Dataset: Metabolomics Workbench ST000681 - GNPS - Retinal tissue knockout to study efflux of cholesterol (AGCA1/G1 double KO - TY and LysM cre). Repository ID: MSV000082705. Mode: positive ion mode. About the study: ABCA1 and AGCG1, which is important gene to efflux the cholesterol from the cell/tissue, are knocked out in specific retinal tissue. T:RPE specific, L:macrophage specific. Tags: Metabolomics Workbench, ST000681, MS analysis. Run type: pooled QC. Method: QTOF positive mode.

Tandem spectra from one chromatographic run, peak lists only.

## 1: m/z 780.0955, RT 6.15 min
```text
766.5726/1000
761.5793/841
760.5788/118
759.5685/246
758.5670/495
721.4764/468
625.5121/190
597.4847/395
575.5006/119
502.3316/80
478.3264/59
184.0722/317
146.9812/84
```

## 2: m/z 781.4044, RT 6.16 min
```text
766.5724/383
761.5794/328
760.5799/82
759.5728/188
758.5717/600
745.4760/65
722.4832/967
721.4792/700
598.4890/731
597.4838/643
576.5071/205
575.5036/165
184.0724/1000
146.9809/167
```

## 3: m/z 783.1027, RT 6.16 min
```text
781.5610/54
781.0779/91
185.0749/266
184.0726/1000
124.9995/62
```

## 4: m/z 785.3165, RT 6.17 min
```text
783.5760/474
783.0745/33
782.5722/38
186.0775/160
185.0758/304
184.0729/1000
```

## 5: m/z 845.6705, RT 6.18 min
```text
832.5870/1000
758.5713/167
184.0731/217
```

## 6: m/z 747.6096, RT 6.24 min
```text
185.0754/139
184.0728/1000
```

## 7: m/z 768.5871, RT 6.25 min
```text
768.5861/1000
747.5756/772
579.5349/123
185.0756/27
184.0727/343
```

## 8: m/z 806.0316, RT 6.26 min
```text
803.9995/70
786.5941/46
785.5914/80
784.5880/557
747.4966/1000
623.5029/796
601.5190/204
184.0729/933
146.9812/84
```

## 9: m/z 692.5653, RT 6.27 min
```text
692.5566/1000
429.3741/565
219.1385/19
205.1235/23
191.1057/21
184.0722/473
177.0909/20
165.0889/154
163.1100/32
```

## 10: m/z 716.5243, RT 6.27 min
```text
716.5328/772
692.5622/137
575.5036/1000
429.3740/34
184.0730/106
```

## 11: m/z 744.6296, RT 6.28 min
```text
742.5313/258
716.5343/43
602.5142/154
601.5114/268
600.5101/57
575.5019/69
185.0752/73
184.0735/1000
```

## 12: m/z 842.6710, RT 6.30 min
```text
820.5905/456
784.5876/1000
184.0732/215
```

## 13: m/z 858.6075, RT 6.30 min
```text
858.6027/292
842.6382/196
820.5861/132
784.5897/1000
184.0733/208
```

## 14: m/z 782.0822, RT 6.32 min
```text
772.5893/1000
748.5624/40
184.0728/789
```

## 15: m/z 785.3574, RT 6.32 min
```text
783.0892/192
782.5756/69
185.0742/329
184.9623/41
184.8559/64
184.0723/1000
124.9991/84
86.0966/35
```

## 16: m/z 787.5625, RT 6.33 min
```text
785.5942/188
785.0891/59
187.0798/35
186.0771/260
185.0757/402
184.0727/1000
```

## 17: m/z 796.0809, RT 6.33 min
```text
794.0470/37
787.5984/473
786.5940/32
785.5902/205
784.5887/184
185.0754/43
184.0725/1000
```

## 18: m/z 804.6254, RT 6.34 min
```text
796.5883/1000
784.5908/74
184.0728/317
```

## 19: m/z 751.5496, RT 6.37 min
```text
751.5484/74
731.6074/480
579.5346/1000
327.2896/30
184.0732/514
```

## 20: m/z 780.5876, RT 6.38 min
```text
751.5472/54
731.6005/195
721.4796/39
610.5255/30
597.4888/44
579.5354/1000
184.0724/180
```

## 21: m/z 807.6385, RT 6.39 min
```text
805.0020/51
790.5729/527
785.5908/45
784.5845/151
780.5698/34
748.4980/605
747.4961/77
649.5143/184
624.5042/498
623.5004/91
605.5529/43
602.5186/103
184.0728/1000
146.9811/54
```

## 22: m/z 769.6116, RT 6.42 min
```text
767.5825/623
767.1358/39
754.5958/44
753.5913/45
752.5529/47
732.6116/30
628.5298/95
626.5256/83
580.5400/614
579.5364/61
186.0783/145
185.0769/288
184.0739/1000
```

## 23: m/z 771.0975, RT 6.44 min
```text
742.5759/845
601.5196/492
502.3314/71
480.3413/40
184.0728/1000
124.9994/36
```

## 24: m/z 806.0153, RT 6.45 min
```text
792.5917/1000
747.4931/124
734.5668/164
651.5341/34
623.4977/103
184.0731/363
```

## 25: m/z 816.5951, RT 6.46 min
```text
816.5903/1000
812.6078/781
758.5713/107
185.0768/31
184.0731/306
```

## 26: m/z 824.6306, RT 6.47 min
```text
822.6022/1000
816.5917/48
766.5750/574
184.0729/305
```

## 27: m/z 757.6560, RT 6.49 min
```text
753.5914/713
748.5297/386
698.4805/97
694.5183/223
607.5120/54
580.5413/41
574.4945/48
570.5234/152
385.2747/171
364.2618/50
184.0728/1000
```

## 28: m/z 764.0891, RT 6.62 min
```text
579.5349/304
187.0805/56
186.0775/328
185.0761/429
184.0727/1000
```

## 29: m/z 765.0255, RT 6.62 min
```text
762.5959/34
761.5792/38
623.5139/34
580.5333/363
579.5287/1000
187.0807/73
186.0759/448
185.0755/421
184.0727/880
```

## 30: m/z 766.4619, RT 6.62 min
```text
764.5999/1000
763.5968/871
625.5173/486
581.5353/73
580.5325/283
579.5327/239
186.0787/59
185.0750/43
184.0723/426
```

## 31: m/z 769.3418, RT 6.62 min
```text
767.1349/34
766.5728/529
765.6019/72
764.5981/200
763.5988/174
761.5881/203
760.5881/546
628.5381/118
625.5213/185
580.5394/44
579.5331/42
185.0754/140
184.0728/1000
```

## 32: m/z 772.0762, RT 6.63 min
```text
769.5955/1000
761.5870/259
760.5850/309
724.5018/31
723.4938/31
628.5393/39
185.0757/110
184.0728/765
```

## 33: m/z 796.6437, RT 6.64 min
```text
794.6075/556
794.0738/36
186.0773/69
185.0761/193
184.0730/1000
```

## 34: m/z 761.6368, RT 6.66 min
```text
759.1649/143
745.6119/117
733.6254/71
497.3436/32
185.0751/339
184.9612/41
184.0728/1000
124.9998/58
```

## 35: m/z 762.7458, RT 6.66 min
```text
760.1591/52
186.0777/114
185.0761/317
184.0731/1000
```

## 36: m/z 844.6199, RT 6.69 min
```text
836.6146/495
786.6027/1000
184.0730/247
```

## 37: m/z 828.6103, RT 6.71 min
```text
828.6159/246
820.6245/1000
770.6083/35
184.0734/246
```

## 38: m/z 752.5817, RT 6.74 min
```text
726.5455/1000
702.5450/49
611.5394/695
585.5270/305
561.5276/66
460.2853/32
391.2812/33
390.2776/228
362.2770/54
337.2755/442
```

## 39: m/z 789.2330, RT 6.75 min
```text
787.0942/46
186.0777/229
185.0762/376
184.0732/1000
```

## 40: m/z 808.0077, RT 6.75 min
```text
789.6135/1000
788.6069/108
787.6057/79
786.6000/52
749.5076/77
625.5171/51
186.0775/61
185.0763/87
184.0733/283
```

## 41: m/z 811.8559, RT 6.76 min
```text
809.0210/111
185.0757/278
184.0733/1000
125.0002/55
```

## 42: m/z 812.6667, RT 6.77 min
```text
810.0223/84
186.0780/151
185.0761/374
184.0734/1000
125.0002/32
```

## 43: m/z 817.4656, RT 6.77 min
```text
812.6104/1000
186.0775/45
185.0761/109
184.0732/350
```

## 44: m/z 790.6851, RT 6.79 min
```text
774.6038/1000
187.0805/51
186.0779/217
185.0762/217
184.0733/612
```

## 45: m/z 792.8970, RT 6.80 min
```text
790.6146/667
652.5389/508
651.5348/1000
184.0728/70
```

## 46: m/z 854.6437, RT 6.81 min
```text
809.6484/1000
809.5515/54
808.5883/37
796.6221/51
750.5153/110
626.5203/108
184.0731/329
```

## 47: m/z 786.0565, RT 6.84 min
```text
784.0965/171
524.3715/64
185.1684/35
185.0657/32
184.9620/44
184.8567/46
184.0731/1000
124.9999/69
```

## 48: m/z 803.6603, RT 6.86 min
```text
803.6645/918
796.6224/1000
745.5969/161
607.5685/55
184.0735/466
```

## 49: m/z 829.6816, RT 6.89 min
```text
829.6805/620
771.6320/47
744.5891/469
603.5350/1000
184.0731/436
```

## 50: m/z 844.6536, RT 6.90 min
```text
844.6508/304
829.6799/158
786.6005/1000
744.5839/33
603.5333/53
184.0730/134
```

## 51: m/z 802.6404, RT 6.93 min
```text
802.6297/570
771.6339/1000
771.5580/35
744.5873/222
630.5462/78
184.0729/358
```

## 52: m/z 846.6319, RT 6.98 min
```text
846.6363/1000
836.6041/38
835.5976/75
834.5971/82
824.6279/690
818.6069/24
814.6239/30
813.6221/51
812.6119/28
788.6081/103
184.0727/225
```

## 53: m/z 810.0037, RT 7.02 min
```text
800.6201/1000
785.5887/36
784.5859/47
184.0728/593
```

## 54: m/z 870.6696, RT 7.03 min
```text
870.6719/255
812.6185/1000
810.6052/112
184.0729/107
```

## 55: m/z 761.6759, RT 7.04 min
```text
759.6395/340
186.0773/66
185.0759/176
184.0729/1000
```

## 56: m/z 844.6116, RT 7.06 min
```text
844.6208/301
836.6169/1000
786.6073/256
785.5443/33
184.0730/180
```

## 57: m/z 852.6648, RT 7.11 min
```text
852.6602/360
794.6062/293
762.6024/1000
574.5161/460
184.0729/435
```

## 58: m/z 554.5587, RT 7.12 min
```text
536.5309/1000
518.5179/81
301.1423/201
283.2837/46
266.2762/192
265.2725/331
264.2689/228
253.2710/35
```

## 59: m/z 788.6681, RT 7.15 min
```text
786.1057/161
785.6578/42
524.3707/60
185.1680/32
185.0676/42
184.9614/42
184.8562/46
184.0728/1000
124.9997/57
```

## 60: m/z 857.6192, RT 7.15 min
```text
799.6400/31
788.6180/1000
524.3726/36
184.0731/709
```

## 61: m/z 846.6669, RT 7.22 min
```text
846.6557/441
833.6534/100
788.6176/1000
774.5804/36
184.0732/137
```

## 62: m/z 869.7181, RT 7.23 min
```text
869.7218/184
846.6534/194
811.6701/1000
788.6194/443
184.0735/247
```

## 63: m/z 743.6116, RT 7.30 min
```text
743.6063/146
728.5602/1000
675.5649/33
602.5870/88
587.5400/153
584.5767/30
392.2915/240
339.2892/32
337.2737/531
```

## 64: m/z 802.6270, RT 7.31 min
```text
778.5974/1000
761.6514/362
761.5768/45
637.5530/88
418.3109/57
392.2940/59
387.2912/162
361.2738/76
186.0770/65
185.0758/95
184.0729/394
```

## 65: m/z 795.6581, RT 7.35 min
```text
773.6530/319
736.5615/1000
612.5688/483
184.0731/163
```

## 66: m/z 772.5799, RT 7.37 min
```text
631.5646/836
184.0731/1000
```

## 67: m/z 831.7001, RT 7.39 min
```text
831.6948/1000
825.6702/404
821.6500/21
773.6524/422
184.0730/327
```

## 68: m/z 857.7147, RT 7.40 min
```text
831.6953/1000
825.6710/79
799.6638/627
773.6530/464
184.0731/307
```

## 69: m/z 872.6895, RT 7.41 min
```text
857.7021/106
831.6901/167
814.6344/1000
813.5750/30
799.6605/312
773.6487/60
184.0724/168
```

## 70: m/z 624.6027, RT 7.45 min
```text
624.6069/106
589.5101/31
584.5264/109
549.4894/1000
339.2902/62
313.2752/70
311.2589/58
285.2429/56
```

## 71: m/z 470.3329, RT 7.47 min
```text
470.3292/228
449.3355/1000
396.2646/59
396.2497/77
337.2112/156
337.1302/55
279.0962/69
262.2488/95
258.0390/36
216.9757/78
203.1302/70
175.1326/88
87.0428/38
59.0518/56
```

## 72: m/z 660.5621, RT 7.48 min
```text
660.5530/240
643.5273/191
625.5165/249
589.4800/1000
363.2921/35
339.2908/41
337.2749/56
```

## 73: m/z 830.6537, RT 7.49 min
```text
830.6585/785
772.6199/356
748.6203/1000
589.4801/30
184.0722/229
```

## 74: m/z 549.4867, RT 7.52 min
```text
549.4884/306
429.3730/675
429.2449/42
429.2187/36
413.2658/1000
366.2646/117
366.2014/37
301.1423/63
205.1184/32
165.0902/203
163.1081/34
137.0959/34
```

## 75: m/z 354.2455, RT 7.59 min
```text
349.9931/225
337.2380/111
337.2213/249
337.2093/166
251.2129/95
251.1834/808
203.1235/258
175.1347/120
149.0414/147
149.0226/935
117.1037/65
117.0912/130
87.0475/444
59.0520/1000
```

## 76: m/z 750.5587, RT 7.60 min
```text
750.5599/643
636.5552/515
619.5281/230
601.5203/1000
575.5047/138
339.2901/705
337.2738/594
263.2393/31
88.1131/99
```

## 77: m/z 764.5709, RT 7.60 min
```text
764.5784/300
750.5578/1000
663.4531/41
636.5576/376
619.5326/196
601.5174/772
579.5397/83
575.5098/96
339.2899/319
337.2759/285
102.1270/34
```

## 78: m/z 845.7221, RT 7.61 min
```text
845.7162/155
835.6674/1000
787.6680/945
776.5945/483
652.6010/317
184.0730/203
```

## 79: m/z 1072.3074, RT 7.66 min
```text
1072.3088/876
1037.2748/79
790.6693/1000
790.6024/60
503.1086/40
445.1215/87
429.0888/72
371.1028/126
355.0713/105
185.0773/31
184.0728/143
```

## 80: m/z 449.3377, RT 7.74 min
```text
449.3389/71
391.2861/174
301.1414/85
279.1601/65
167.0333/102
149.0235/1000
59.0626/205
```

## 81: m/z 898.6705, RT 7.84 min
```text
898.6660/1000
895.7997/7
840.6898/13
839.5924/169
756.5872/110
715.5992/38
693.6220/10
615.5707/9
589.5198/11
420.3245/14
337.2737/20
```

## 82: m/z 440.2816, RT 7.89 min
```text
405.2821/60
347.2592/74
313.2722/1000
313.1494/141
257.2411/64
231.1607/91
205.0891/167
203.1262/144
175.1374/53
173.1166/78
149.0240/804
115.0775/121
101.0599/50
87.0454/198
```

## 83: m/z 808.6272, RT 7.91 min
```text
801.6866/1000
783.6805/61
184.0733/837
```

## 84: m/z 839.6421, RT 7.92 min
```text
823.6693/1000
764.5950/513
640.6008/296
```

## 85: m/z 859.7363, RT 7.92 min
```text
859.7236/164
839.6639/732
823.6688/1000
801.6845/486
780.5732/84
764.5917/495
640.5974/257
184.0730/187
```

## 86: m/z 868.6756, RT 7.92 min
```text
868.6827/1000
866.6722/731
866.5545/26
859.7321/160
859.6807/86
839.6603/430
823.6663/614
810.6292/30
810.5895/34
801.6807/574
780.5759/25
764.6000/236
640.5993/113
184.0728/284
```

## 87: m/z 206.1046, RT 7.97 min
```text
182.9740/341
182.9634/114
150.0306/1000
149.0302/205
149.0193/547
123.0504/186
122.0309/124
121.0226/123
119.0349/367
59.0506/129
58.0742/43
```

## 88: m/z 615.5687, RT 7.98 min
```text
615.5607/151
595.5329/66
594.5814/66
580.5272/535
578.5222/33
577.5200/1000
576.5681/464
558.5680/52
341.2964/34
339.2873/200
313.2727/155
264.2688/36
237.2394/63
236.2363/231
```

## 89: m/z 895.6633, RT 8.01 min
```text
837.6951/41
776.6504/1000
688.5856/201
678.6519/177
678.5574/36
671.5632/150
667.5291/388
653.5560/279
643.5300/318
617.5109/542
579.5346/127
339.2869/54
301.1390/107
184.0726/238
```

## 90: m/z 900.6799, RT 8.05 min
```text
900.6823/1000
841.6049/93
691.4214/119
679.6095/370
603.5332/817
413.2655/496
301.1405/136
184.0715/42
```

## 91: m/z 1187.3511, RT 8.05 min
```text
1146.3280/289
900.7590/43
900.6804/1000
841.6052/134
691.4058/37
679.6450/73
679.5976/88
603.5342/360
445.1206/45
429.0821/35
413.2685/144
371.0990/43
355.0655/54
301.1397/40
```
